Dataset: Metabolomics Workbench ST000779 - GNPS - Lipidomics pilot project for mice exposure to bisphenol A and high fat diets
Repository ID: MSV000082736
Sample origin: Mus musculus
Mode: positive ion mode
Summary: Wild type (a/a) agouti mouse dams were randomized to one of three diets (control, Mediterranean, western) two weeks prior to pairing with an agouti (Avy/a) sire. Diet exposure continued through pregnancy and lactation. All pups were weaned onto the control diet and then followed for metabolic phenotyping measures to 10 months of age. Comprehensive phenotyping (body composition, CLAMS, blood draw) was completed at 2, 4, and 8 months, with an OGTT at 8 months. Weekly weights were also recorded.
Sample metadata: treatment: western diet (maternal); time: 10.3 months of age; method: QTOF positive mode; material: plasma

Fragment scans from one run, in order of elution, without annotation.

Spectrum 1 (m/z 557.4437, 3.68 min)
#1 223.048 (9%)
#2 245.158 (10%)
#3 323.226 (29%)
#4 341.236 (17%)
#5 378.289 (100%)
#6 383.304 (25%)
#7 397.269 (14%)
#8 415.273 (21%)
#9 460.259 (12%)
#10 557.443 (65%)

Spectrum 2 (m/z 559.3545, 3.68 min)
#1 201.043 (59%)
#2 219.054 (11%)
#3 245.158 (10%)
#4 323.226 (17%)
#5 341.238 (16%)
#6 365.323 (14%)
#7 378.289 (90%)
#8 415.276 (8%)
#9 557.441 (52%)
#10 559.356 (100%)

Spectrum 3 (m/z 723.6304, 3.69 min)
#1 201.046 (2%)
#2 219.056 (2%)
#3 245.157 (3%)
#4 364.324 (2%)
#5 365.324 (100%)
#6 378.288 (20%)
#7 557.441 (12%)
#8 559.353 (4%)
#9 663.526 (4%)
#10 723.632 (37%)

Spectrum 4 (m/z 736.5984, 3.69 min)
#1 341.304 (44%)
#2 342.308 (51%)
#3 359.316 (67%)
#4 360.320 (100%)
#5 361.322 (67%)
#6 365.324 (80%)
#7 376.342 (42%)
#8 377.347 (68%)
#9 378.288 (98%)
#10 557.442 (80%)

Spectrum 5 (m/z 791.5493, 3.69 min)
#1 323.225 (8%)
#2 378.288 (7%)
#3 397.263 (6%)
#4 415.274 (6%)
#5 433.239 (6%)
#6 557.441 (6%)
#7 663.522 (9%)
#8 681.534 (13%)
#9 755.572 (21%)
#10 791.551 (100%)

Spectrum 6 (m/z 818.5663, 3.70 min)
#1 323.226 (7%)
#2 341.237 (5%)
#3 397.263 (5%)
#4 460.258 (49%)
#5 557.444 (3%)
#6 663.526 (2%)
#7 681.533 (4%)
#8 755.568 (7%)
#9 791.547 (11%)
#10 818.570 (100%)

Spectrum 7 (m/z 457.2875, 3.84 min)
#1 267.270 (18%)
#2 285.278 (6%)
#3 323.226 (52%)
#4 341.236 (59%)
#5 341.307 (76%)
#6 359.243 (6%)
#7 359.317 (9%)
#8 396.988 (17%)
#9 397.260 (18%)
#10 457.283 (100%)

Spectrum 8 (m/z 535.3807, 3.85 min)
#1 195.036 (100%)
#2 323.223 (14%)
#3 341.237 (58%)
#4 341.303 (17%)
#5 341.351 (7%)
#6 359.317 (5%)
#7 396.991 (7%)
#8 397.266 (11%)
#9 457.282 (49%)
#10 535.384 (18%)

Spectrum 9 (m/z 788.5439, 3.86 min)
#1 184.073 (15%)
#2 441.988 (1%)
#3 457.283 (1%)
#4 557.165 (4%)
#5 614.180 (14%)
#6 616.177 (66%)
#7 674.125 (1%)
#8 674.229 (11%)
#9 770.534 (2%)
#10 788.545 (100%)

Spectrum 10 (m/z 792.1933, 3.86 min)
#1 184.073 (9%)
#2 557.166 (1%)
#3 598.165 (12%)
#4 614.182 (4%)
#5 616.177 (23%)
#6 674.222 (4%)
#7 674.249 (1%)
#8 786.060 (1%)
#9 788.542 (100%)
#10 792.197 (62%)

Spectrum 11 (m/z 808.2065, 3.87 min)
#1 555.167 (2%)
#2 598.167 (10%)
#3 614.181 (84%)
#4 616.175 (10%)
#5 674.216 (2%)
#6 788.548 (28%)
#7 792.195 (42%)
#8 792.565 (1%)
#9 808.210 (100%)

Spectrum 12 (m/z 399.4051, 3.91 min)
#1 59.063 (87%)
#2 199.073 (22%)
#3 274.977 (4%)
#4 299.162 (33%)
#5 338.966 (19%)
#6 341.354 (73%)
#7 381.300 (3%)
#8 381.344 (10%)
#9 381.362 (3%)
#10 399.405 (100%)

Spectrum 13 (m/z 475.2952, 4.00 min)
#1 59.064 (5%)
#2 195.034 (17%)
#3 251.046 (45%)
#4 274.976 (5%)
#5 307.109 (49%)
#6 363.172 (88%)
#7 414.960 (5%)
#8 419.238 (53%)
#9 441.987 (12%)
#10 475.298 (100%)

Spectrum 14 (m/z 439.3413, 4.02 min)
#1 174.148 (7%)
#2 239.147 (3%)
#3 297.281 (22%)
#4 333.318 (3%)
#5 351.326 (3%)
#6 354.338 (31%)
#7 372.057 (6%)
#8 430.234 (5%)
#9 430.390 (100%)
#10 439.340 (38%)

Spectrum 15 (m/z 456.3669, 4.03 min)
#1 297.280 (10%)
#2 315.306 (6%)
#3 333.318 (16%)
#4 351.328 (21%)
#5 354.337 (13%)
#6 395.353 (7%)
#7 430.390 (62%)
#8 439.289 (8%)
#9 439.342 (100%)
#10 456.361 (8%)

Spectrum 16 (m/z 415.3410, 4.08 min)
#1 195.035 (14%)
#2 221.035 (21%)
#3 221.089 (62%)
#4 221.128 (16%)
#5 267.268 (36%)
#6 303.086 (39%)
#7 341.305 (100%)
#8 357.331 (25%)
#9 397.053 (14%)
#10 397.347 (45%)

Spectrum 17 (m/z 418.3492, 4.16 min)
#1 117.055 (4%)
#2 201.047 (6%)
#3 219.054 (10%)
#4 267.268 (3%)
#5 269.007 (2%)
#6 341.306 (36%)
#7 383.316 (50%)
#8 395.075 (11%)
#9 395.315 (100%)
#10 401.325 (8%)

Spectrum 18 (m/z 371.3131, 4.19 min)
#1 116.968 (12%)
#2 184.855 (6%)
#3 195.036 (100%)
#4 256.264 (16%)
#5 268.950 (10%)
#6 310.998 (13%)
#7 329.008 (28%)
#8 338.343 (35%)
#9 353.044 (6%)
#10 371.318 (6%)

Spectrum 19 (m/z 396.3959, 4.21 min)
#1 59.063 (12%)
#2 149.023 (27%)
#3 195.036 (44%)
#4 268.953 (8%)
#5 310.998 (9%)
#6 329.008 (21%)
#7 353.042 (8%)
#8 371.056 (100%)
#9 379.212 (7%)
#10 396.394 (6%)

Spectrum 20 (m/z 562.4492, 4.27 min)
#1 269.006 (11%)
#2 334.242 (31%)
#3 342.917 (10%)
#4 352.252 (46%)
#5 427.016 (18%)
#6 430.389 (62%)
#7 445.025 (61%)
#8 487.037 (16%)
#9 544.437 (15%)
#10 562.449 (100%)

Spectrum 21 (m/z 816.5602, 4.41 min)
#1 184.074 (71%)
#2 312.327 (8%)
#3 364.358 (100%)
#4 604.039 (9%)
#5 622.038 (7%)
#6 622.190 (8%)
#7 640.199 (9%)
#8 798.066 (7%)
#9 798.557 (10%)
#10 813.987 (6%)

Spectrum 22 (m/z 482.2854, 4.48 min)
#1 105.070 (4%)
#2 283.174 (5%)
#3 284.142 (4%)
#4 362.192 (9%)
#5 377.214 (8%)
#6 378.222 (15%)
#7 417.337 (4%)
#8 435.347 (29%)
#9 467.257 (10%)
#10 482.284 (100%)

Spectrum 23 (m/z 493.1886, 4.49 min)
#1 159.080 (6%)
#2 223.052 (25%)
#3 241.063 (7%)
#4 279.115 (3%)
#5 287.023 (4%)
#6 305.034 (3%)
#7 378.223 (3%)
#8 437.127 (3%)
#9 482.283 (21%)
#10 493.191 (100%)

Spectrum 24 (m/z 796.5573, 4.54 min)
#1 184.073 (13%)
#2 498.151 (5%)
#3 571.180 (6%)
#4 615.175 (2%)
#5 616.178 (7%)
#6 633.179 (17%)
#7 633.467 (2%)
#8 737.471 (2%)
#9 778.540 (2%)
#10 796.549 (100%)

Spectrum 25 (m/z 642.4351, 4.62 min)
#1 223.052 (3%)
#2 279.115 (4%)
#3 335.180 (3%)
#4 453.124 (8%)
#5 509.188 (24%)
#6 565.250 (17%)
#7 621.312 (100%)
#8 624.466 (4%)
#9 625.410 (9%)
#10 638.336 (13%)

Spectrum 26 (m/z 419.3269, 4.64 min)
#1 71.088 (13%)
#2 85.103 (9%)
#3 127.148 (5%)
#4 149.023 (42%)
#5 275.164 (8%)
#6 293.174 (5%)
#7 295.301 (15%)
#8 369.337 (100%)
#9 387.350 (40%)
#10 404.372 (6%)

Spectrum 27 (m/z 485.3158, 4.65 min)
#1 149.023 (29%)
#2 275.168 (15%)
#3 293.173 (11%)
#4 295.300 (12%)
#5 351.258 (34%)
#6 369.268 (52%)
#7 369.336 (95%)
#8 387.348 (41%)
#9 419.316 (100%)
#10 485.316 (77%)

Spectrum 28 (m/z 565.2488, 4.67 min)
#1 195.036 (5%)
#2 223.052 (16%)
#3 271.206 (6%)
#4 279.115 (12%)
#5 335.177 (9%)
#6 371.054 (19%)
#7 413.325 (5%)
#8 453.122 (17%)
#9 509.184 (63%)
#10 565.247 (100%)

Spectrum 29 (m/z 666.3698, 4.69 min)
#1 271.205 (1%)
#2 279.114 (1%)
#3 335.177 (2%)
#4 433.153 (2%)
#5 453.122 (2%)
#6 509.185 (8%)
#7 565.247 (6%)
#8 621.310 (77%)
#9 643.293 (77%)
#10 666.368 (100%)

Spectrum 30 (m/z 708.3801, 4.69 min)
#1 88.077 (7%)
#2 335.179 (1%)
#3 433.155 (1%)
#4 453.124 (1%)
#5 509.184 (4%)
#6 565.250 (3%)
#7 621.310 (36%)
#8 643.295 (3%)
#9 666.368 (23%)
#10 708.379 (100%)

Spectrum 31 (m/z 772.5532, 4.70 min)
#1 184.073 (4%)
#2 621.310 (11%)
#3 720.282 (11%)
#4 720.416 (100%)
#5 772.545 (22%)

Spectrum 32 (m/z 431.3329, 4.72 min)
#1 69.038 (3%)
#2 116.968 (3%)
#3 129.052 (2%)
#4 134.980 (4%)
#5 147.069 (6%)
#6 195.036 (65%)
#7 237.083 (100%)
#8 267.272 (4%)
#9 413.322 (11%)
#10 431.338 (18%)

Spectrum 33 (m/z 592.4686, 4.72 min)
#1 223.051 (16%)
#2 224.056 (7%)
#3 336.177 (6%)
#4 453.122 (12%)
#5 454.124 (11%)
#6 509.185 (48%)
#7 510.187 (48%)
#8 566.251 (100%)
#9 566.454 (42%)
#10 592.469 (54%)

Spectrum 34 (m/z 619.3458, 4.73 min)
#1 184.073 (19%)
#2 397.387 (12%)
#3 454.127 (9%)
#4 509.182 (18%)
#5 510.188 (31%)
#6 566.253 (52%)
#7 566.455 (21%)
#8 576.439 (7%)
#9 592.472 (56%)
#10 594.448 (100%)

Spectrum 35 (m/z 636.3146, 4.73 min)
#1 184.073 (12%)
#2 509.183 (27%)
#3 510.199 (17%)
#4 566.249 (43%)
#5 566.452 (27%)
#6 592.472 (47%)
#7 592.498 (12%)
#8 594.450 (100%)
#9 619.189 (34%)
#10 619.480 (29%)

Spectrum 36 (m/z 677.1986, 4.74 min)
#1 184.074 (9%)
#2 558.167 (3%)
#3 592.472 (3%)
#4 594.453 (9%)
#5 616.174 (8%)
#6 617.181 (76%)
#7 619.195 (3%)
#8 659.266 (100%)
#9 661.270 (23%)
#10 661.523 (12%)

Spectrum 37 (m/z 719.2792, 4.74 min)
#1 558.173 (5%)
#2 594.452 (4%)
#3 616.183 (11%)
#4 617.180 (95%)
#5 619.172 (3%)
#6 659.268 (54%)
#7 661.272 (13%)
#8 661.530 (8%)
#9 677.260 (3%)
#10 719.279 (100%)

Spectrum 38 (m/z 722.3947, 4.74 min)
#1 100.112 (4%)
#2 616.176 (3%)
#3 617.179 (36%)
#4 621.309 (21%)
#5 659.268 (25%)
#6 661.277 (6%)
#7 661.534 (3%)
#8 677.268 (3%)
#9 719.280 (100%)
#10 719.395 (3%)

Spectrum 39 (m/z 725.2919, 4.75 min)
#1 616.182 (3%)
#2 617.185 (19%)
#3 621.310 (25%)
#4 643.294 (38%)
#5 659.267 (13%)
#6 661.280 (5%)
#7 719.279 (49%)
#8 722.265 (4%)
#9 722.413 (100%)
#10 725.298 (20%)

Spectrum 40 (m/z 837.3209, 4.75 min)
#1 217.018 (24%)
#2 617.178 (5%)
#3 621.309 (6%)
#4 643.292 (90%)
#5 659.268 (3%)
#6 684.246 (2%)
#7 719.279 (12%)
#8 722.417 (20%)
#9 725.299 (8%)
#10 837.322 (100%)

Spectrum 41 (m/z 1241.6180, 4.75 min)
#1 217.019 (2%)
#2 335.179 (1%)
#3 509.185 (2%)
#4 565.250 (3%)
#5 621.312 (71%)
#6 643.295 (15%)
#7 719.276 (1%)
#8 722.422 (2%)
#9 837.324 (13%)
#10 1241.619 (100%)

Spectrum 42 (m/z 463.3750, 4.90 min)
#1 149.024 (73%)
#2 179.070 (21%)
#3 275.168 (31%)
#4 293.177 (15%)
#5 403.363 (21%)
#6 419.170 (20%)
#7 419.317 (100%)
#8 419.353 (75%)
#9 445.370 (34%)
#10 463.377 (70%)

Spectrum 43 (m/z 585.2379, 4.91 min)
#1 195.035 (50%)
#2 211.205 (9%)
#3 403.353 (10%)
#4 419.313 (9%)
#5 419.348 (15%)
#6 427.357 (5%)
#7 445.368 (9%)
#8 463.380 (25%)
#9 524.978 (10%)
#10 585.240 (100%)

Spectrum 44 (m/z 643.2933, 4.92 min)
#1 334.242 (24%)
#2 348.257 (3%)
#3 352.251 (34%)
#4 366.267 (4%)
#5 448.991 (3%)
#6 572.470 (18%)
#7 585.240 (2%)
#8 590.198 (3%)
#9 590.482 (67%)
#10 643.292 (100%)

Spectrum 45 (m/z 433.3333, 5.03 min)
#1 71.088 (14%)
#2 85.103 (7%)
#3 149.023 (52%)
#4 195.036 (21%)
#5 239.001 (42%)
#6 239.089 (12%)
#7 275.165 (10%)
#8 293.174 (8%)
#9 425.340 (100%)
#10 433.334 (55%)

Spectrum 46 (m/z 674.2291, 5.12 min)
#1 441.990 (3%)
#2 480.406 (3%)
#3 519.371 (3%)
#4 557.164 (5%)
#5 590.454 (8%)
#6 608.463 (76%)
#7 614.183 (22%)
#8 616.177 (100%)
#9 670.470 (3%)
#10 674.232 (20%)

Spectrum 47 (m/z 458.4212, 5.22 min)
#1 57.070 (1%)
#2 59.052 (1%)
#3 156.137 (6%)
#4 174.148 (36%)
#5 325.287 (2%)
#6 325.313 (15%)
#7 397.989 (2%)
#8 458.420 (100%)

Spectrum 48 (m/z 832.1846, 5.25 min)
#1 500.482 (1%)
#2 521.141 (2%)
#3 540.476 (46%)
#4 594.171 (3%)
#5 638.160 (5%)
#6 656.171 (9%)
#7 664.468 (51%)
#8 723.542 (100%)
#9 832.188 (60%)

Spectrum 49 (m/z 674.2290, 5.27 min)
#1 441.987 (2%)
#2 557.164 (5%)
#3 614.181 (15%)
#4 616.176 (100%)
#5 674.230 (20%)

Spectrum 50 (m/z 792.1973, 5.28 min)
#1 308.295 (2%)
#2 387.290 (1%)
#3 557.162 (3%)
#4 598.165 (19%)
#5 614.181 (8%)
#6 616.177 (52%)
#7 674.230 (8%)
#8 706.085 (1%)
#9 723.550 (1%)
#10 792.196 (100%)

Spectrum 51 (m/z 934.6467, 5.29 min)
#1 471.238 (5%)
#2 527.301 (9%)
#3 581.239 (6%)
#4 637.300 (9%)
#5 693.364 (12%)
#6 731.416 (7%)
#7 749.427 (20%)
#8 792.195 (5%)
#9 805.490 (7%)
#10 934.642 (100%)

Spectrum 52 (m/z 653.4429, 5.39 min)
#1 119.086 (20%)
#2 133.063 (2%)
#3 469.366 (89%)
#4 519.368 (1%)
#5 533.346 (2%)
#6 601.433 (2%)
#7 601.521 (24%)
#8 601.578 (1%)
#9 653.442 (100%)

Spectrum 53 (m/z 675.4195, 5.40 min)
#1 184.073 (3%)
#2 469.366 (34%)
#3 558.168 (1%)
#4 601.430 (1%)
#5 601.518 (12%)
#6 615.183 (8%)
#7 616.183 (4%)
#8 617.182 (24%)
#9 653.442 (85%)
#10 675.424 (100%)

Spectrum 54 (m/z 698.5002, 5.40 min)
#1 469.368 (11%)
#2 615.184 (5%)
#3 617.182 (24%)
#4 638.165 (9%)
#5 653.443 (30%)
#6 656.171 (22%)
#7 675.194 (5%)
#8 675.425 (100%)
#9 675.548 (6%)
#10 698.502 (19%)

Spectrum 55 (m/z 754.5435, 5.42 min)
#1 184.073 (22%)
#2 653.440 (1%)
#3 704.527 (5%)
#4 752.154 (1%)
#5 752.543 (11%)
#6 754.540 (100%)

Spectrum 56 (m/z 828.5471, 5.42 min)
#1 184.073 (28%)
#2 634.179 (1%)
#3 645.480 (1%)
#4 752.155 (1%)
#5 754.542 (100%)
#6 810.598 (3%)
#7 825.941 (1%)
#8 828.557 (84%)

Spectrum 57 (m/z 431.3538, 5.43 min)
#1 163.112 (15%)
#2 165.091 (72%)
#3 166.094 (42%)
#4 167.096 (17%)
#5 177.091 (12%)
#6 191.107 (11%)
#7 195.036 (59%)
#8 205.123 (12%)
#9 237.083 (100%)
#10 429.375 (24%)

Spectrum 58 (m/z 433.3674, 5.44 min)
#1 165.091 (6%)
#2 166.094 (6%)
#3 167.095 (3%)
#4 195.036 (11%)
#5 237.084 (10%)
#6 239.000 (8%)
#7 398.373 (17%)
#8 416.382 (10%)
#9 431.379 (100%)
#10 433.372 (20%)

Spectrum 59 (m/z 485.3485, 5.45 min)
#1 149.023 (28%)
#2 289.182 (21%)
#3 313.274 (22%)
#4 398.373 (29%)
#5 429.372 (54%)
#6 431.383 (30%)
#7 433.373 (24%)
#8 447.350 (87%)
#9 447.378 (57%)
#10 485.344 (100%)

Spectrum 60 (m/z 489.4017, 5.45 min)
#1 59.063 (14%)
#2 398.374 (17%)
#3 429.373 (35%)
#4 431.382 (26%)
#5 445.025 (16%)
#6 447.345 (36%)
#7 447.373 (33%)
#8 485.345 (100%)
#9 485.409 (56%)
#10 489.405 (32%)
